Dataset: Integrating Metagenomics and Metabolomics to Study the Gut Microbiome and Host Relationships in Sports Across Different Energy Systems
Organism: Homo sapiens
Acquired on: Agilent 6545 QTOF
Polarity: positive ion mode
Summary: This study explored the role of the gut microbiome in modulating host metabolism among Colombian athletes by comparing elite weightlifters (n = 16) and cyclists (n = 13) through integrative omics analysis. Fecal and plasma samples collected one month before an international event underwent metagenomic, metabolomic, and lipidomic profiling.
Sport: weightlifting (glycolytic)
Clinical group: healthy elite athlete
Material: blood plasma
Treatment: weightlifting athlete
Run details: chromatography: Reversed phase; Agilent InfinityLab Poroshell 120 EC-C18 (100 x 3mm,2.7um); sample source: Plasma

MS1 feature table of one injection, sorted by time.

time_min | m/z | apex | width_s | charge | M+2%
16.90 | 701.411 | 4.3e3 | 20 | 1 | -
16.90 | 851.252 | 4.0e3 | 8 | 1 | 44
16.90 | 283.264 | 3.1e3 | 20 | - | -
16.90 | 999.291 | 2.3e3 | 26 | - | -
16.90 | 1046.792 | 2.0e3 | 15 | - | -
16.90 | 849.652 | 1.5e3 | 7 | - | -
16.91 | 551.466 | 4.7e3 | 6 | - | -
16.91 | 764.595 | 4.3e3 | 98 | - | -
16.91 | 628.501 | 4.1e3 | 11 | - | -
16.91 | 850.251 | 4.0e3 | 11 | - | -
16.91 | 299.258 | 3.4e3 | 6 | - | -
16.91 | 263.237 | 3.4e3 | 13 | - | -
16.91 | 533.457 | 2.6e3 | 9 | - | -
16.91 | 1000.287 | 2.5e3 | 41 | 1 | -
16.91 | 1037.782 | 2.1e3 | 47 | - | -
16.91 | 265.253 | 2.0e3 | 4 | - | -
16.91 | 610.504 | 1.9e3 | 12 | - | -
16.91 | 876.683 | 1.8e3 | 8 | - | -
16.91 | 825.480 | 1.7e3 | 14 | - | -
16.93 | 858.497 | 8.5e3 | 69 | - | -
16.93 | 840.486 | 5.1e3 | 62 | 1 | -
16.93 | 898.463 | 2.7e3 | 29 | - | -
16.93 | 748.577 | 2.6e3 | 31 | - | -
16.93 | 587.451 | 2.6e3 | 27 | - | -
16.93 | 607.435 | 2.5e3 | 12 | - | -
16.93 | 721.508 | 2.5e3 | 14 | - | -
16.93 | 517.387 | 2.3e3 | 8 | - | -
16.93 | 121.072 | 1.9e3 | 83 | - | -
16.93 | 304.334 | 1.9e3 | 40 | - | -
16.93 | 908.274 | 1.8e3 | 28 | - | -
16.93 | 801.619 | 1.6e3 | 10 | - | -
16.95 | 401.342 | 7.2e3 | 4 | - | -
16.95 | 672.527 | 3.3e3 | 9 | - | -
16.95 | 861.508 | 3.2e3 | 117 | - | -
16.95 | 608.394 | 3.1e3 | 24 | - | -
16.95 | 878.480 | 2.5e3 | 22 | - | -
16.95 | 799.634 | 2.4e3 | 25 | - | -
16.95 | 773.653 | 2.4e3 | 18 | - | -
16.95 | 588.520 | 2.2e3 | 4 | - | -
16.96 | 563.430 | 4.4e3 | 10 | - | -
